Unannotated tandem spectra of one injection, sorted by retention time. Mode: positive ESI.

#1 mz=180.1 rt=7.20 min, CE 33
|ProductMz|int|
|---:|---:|
|180.0|4|
|163.0|100|
|161.9|19|
|161.0|14|
|160.3|2|
|151.9|3|
|151.0|4|
|148.0|2|
|146.9|2|
|145.0|3|
|137.1|1|
|136.0|1|
|135.1|30|
|134.1|97|
|133.0|89|
|132.1|15|
|122.9|5|
|95.0|1|

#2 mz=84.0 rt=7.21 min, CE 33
|ProductMz|int|
|---:|---:|
|83.9|100|

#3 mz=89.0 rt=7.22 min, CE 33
|ProductMz|int|
|---:|---:|
|88.8|100|
|71.0|1|
|60.9|18|

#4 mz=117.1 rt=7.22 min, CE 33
|ProductMz|int|
|---:|---:|
|117.0|43|
|99.9|10|
|98.9|22|
|98.1|8|
|89.0|4|
|88.0|8|
|87.0|2|
|85.0|10|
|83.9|100|
|74.9|4|
|73.8|6|
|72.9|2|
|71.8|4|
|70.9|2|
|70.0|4|
|68.8|1|
|60.9|20|
|55.9|2|

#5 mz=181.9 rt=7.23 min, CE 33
|ProductMz|int|
|---:|---:|
|165.0|2|
|163.9|13|
|163.0|6|
|161.9|3|
|160.9|2|
|136.1|6|
|135.1|40|
|134.0|100|
|133.0|50|

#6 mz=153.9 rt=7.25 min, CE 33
|ProductMz|int|
|---:|---:|
|153.9|4|
|137.0|4|
|135.8|100|
|135.1|32|
|125.9|3|
|125.0|5|
|121.0|2|
|115.9|1|
|110.8|1|
|109.1|6|
|107.8|1|
|106.9|6|
|95.0|3|
|92.9|2|

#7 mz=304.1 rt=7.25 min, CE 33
|ProductMz|int|
|---:|---:|
|287.0|100|
|286.4|20|
|285.5|5|
|199.2|22|
|111.0|2|

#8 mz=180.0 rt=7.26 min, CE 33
|ProductMz|int|
|---:|---:|
|180.1|2|
|164.1|1|
|162.9|100|
|162.1|24|
|160.9|12|
|152.0|2|
|151.0|7|
|148.1|1|
|147.2|2|
|145.1|3|
|137.0|2|
|136.0|2|
|135.0|16|
|134.0|57|
|133.0|62|
|131.9|14|
|122.9|3|
|56.9|1|

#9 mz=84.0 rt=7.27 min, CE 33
|ProductMz|int|
|---:|---:|
|83.9|100|
|83.0|4|

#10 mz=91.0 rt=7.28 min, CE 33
|ProductMz|int|
|---:|---:|
|90.9|100|
|72.9|16|
|62.9|1|
|61.9|2|
|60.9|1|

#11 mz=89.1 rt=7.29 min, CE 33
|ProductMz|int|
|---:|---:|
|88.9|100|
|70.9|1|
|60.8|17|

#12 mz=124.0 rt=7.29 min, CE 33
|ProductMz|int|
|---:|---:|
|123.9|80|
|107.0|100|
|106.0|8|
|104.9|2|
|95.9|1|
|95.0|4|
|81.0|1|
|78.9|4|
|67.8|6|
|56.8|1|

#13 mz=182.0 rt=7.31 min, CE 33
|ProductMz|int|
|---:|---:|
|165.0|3|
|163.9|13|
|163.2|7|
|162.1|4|
|160.9|2|
|136.0|5|
|134.9|39|
|134.0|100|
|133.0|44|

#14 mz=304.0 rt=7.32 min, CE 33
|ProductMz|int|
|---:|---:|
|286.8|100|
|285.2|2|
|199.0|20|
|111.0|2|

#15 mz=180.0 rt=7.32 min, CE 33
|ProductMz|int|
|---:|---:|
|180.1|3|
|163.1|100|
|162.1|24|
|161.0|13|
|153.1|1|
|152.1|4|
|151.0|6|
|148.0|2|
|146.9|2|
|144.9|2|
|137.1|1|
|136.0|1|
|135.1|19|
|134.1|69|
|133.1|68|
|132.0|15|
|122.9|3|

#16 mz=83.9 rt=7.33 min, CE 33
|ProductMz|int|
|---:|---:|
|83.8|100|
|83.0|5|

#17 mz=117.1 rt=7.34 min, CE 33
|ProductMz|int|
|---:|---:|
|116.9|41|
|100.0|9|
|98.9|21|
|97.9|7|
|89.0|4|
|88.0|8|
|84.9|12|
|83.9|100|
|74.9|4|
|73.8|5|
|72.8|1|
|71.9|3|
|70.9|3|
|69.9|5|
|69.2|2|
|60.9|21|
|59.1|1|
|56.0|3|

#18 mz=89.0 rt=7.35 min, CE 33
|ProductMz|int|
|---:|---:|
|88.8|100|
|71.0|1|
|60.7|16|

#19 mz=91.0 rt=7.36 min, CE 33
|ProductMz|int|
|---:|---:|
|90.9|100|
|72.9|13|
|62.0|1|

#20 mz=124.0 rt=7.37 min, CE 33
|ProductMz|int|
|---:|---:|
|123.9|80|
|107.0|100|
|106.1|6|
|105.0|1|
|95.9|1|
|94.9|6|
|78.8|5|
|67.9|5|
|56.9|1|

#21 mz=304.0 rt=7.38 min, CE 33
|ProductMz|int|
|---:|---:|
|286.8|100|
|285.4|3|
|199.0|21|
|111.0|2|

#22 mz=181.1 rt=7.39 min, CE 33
|ProductMz|int|
|---:|---:|
|164.2|3|
|163.1|28|
|162.0|7|
|161.0|2|
|153.0|1|
|152.0|1|
|136.1|2|
|135.1|26|
|134.0|100|
|133.1|65|
|132.2|5|

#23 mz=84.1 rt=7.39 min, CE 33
|ProductMz|int|
|---:|---:|
|83.8|100|

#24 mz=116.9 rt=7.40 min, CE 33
|ProductMz|int|
|---:|---:|
|116.9|45|
|100.0|8|
|98.9|20|
|97.9|7|
|88.9|4|
|88.0|5|
|86.8|1|
|84.9|8|
|83.8|100|
|74.8|4|
|73.8|5|
|71.9|2|
|70.8|2|
|69.9|6|
|68.8|2|
|60.9|19|
|60.1|1|
|55.9|2|

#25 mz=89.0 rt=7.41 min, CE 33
|ProductMz|int|
|---:|---:|
|88.9|100|
|60.9|14|

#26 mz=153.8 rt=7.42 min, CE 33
|ProductMz|int|
|---:|---:|
|154.1|3|
|136.9|3|
|135.8|100|
|135.0|17|
|126.0|2|
|125.0|5|
|121.0|2|
|116.1|1|
|111.0|1|
|109.0|4|
|108.1|1|
|107.0|5|
|94.8|3|
|93.0|1|

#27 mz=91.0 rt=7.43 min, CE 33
|ProductMz|int|
|---:|---:|
|90.8|100|
|72.9|11|
|61.8|2|
|61.0|1|

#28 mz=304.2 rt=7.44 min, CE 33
|ProductMz|int|
|---:|---:|
|286.8|100|
|285.6|5|
|199.1|18|
|111.1|1|

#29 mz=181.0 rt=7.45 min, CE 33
|ProductMz|int|
|---:|---:|
|164.0|3|
|163.1|33|
|162.0|7|
|160.8|2|
|153.1|1|
|144.9|1|
|136.0|2|
|135.0|21|
|134.0|100|
|133.0|60|
|132.0|5|

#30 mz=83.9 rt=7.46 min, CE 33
|ProductMz|int|
|---:|---:|
|83.9|100|
|83.1|4|

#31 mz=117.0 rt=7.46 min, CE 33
|ProductMz|int|
|---:|---:|
|117.0|45|
|99.9|10|
|98.9|22|
|97.9|8|
|88.9|5|
|87.9|6|
|87.0|2|
|84.9|9|
|84.0|100|
|75.0|3|
|73.9|4|
|72.9|2|
|71.9|3|
|70.9|3|
|69.9|4|
|68.8|2|
|60.8|21|
|55.8|1|

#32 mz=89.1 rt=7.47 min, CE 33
|ProductMz|int|
|---:|---:|
|88.9|100|
|60.8|18|

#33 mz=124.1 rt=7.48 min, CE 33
|ProductMz|int|
|---:|---:|
|123.9|68|
|106.9|100|
|105.9|6|
|94.9|3|
|81.0|2|
|78.9|4|
|67.9|6|

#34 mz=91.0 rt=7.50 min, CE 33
|ProductMz|int|
|---:|---:|
|91.0|100|
|72.9|12|
|61.7|2|
|60.9|1|

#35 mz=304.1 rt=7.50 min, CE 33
|ProductMz|int|
|---:|---:|
|287.0|100|
|286.3|21|
|285.1|2|
|199.1|22|
|110.8|1|

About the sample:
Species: Nicotiana tabacum
This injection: material: leaf; method: LC-MS positive ion mode, Thermo LTQ; strain: White Burley
Title: M-CMV infected Nicotiana tabacum
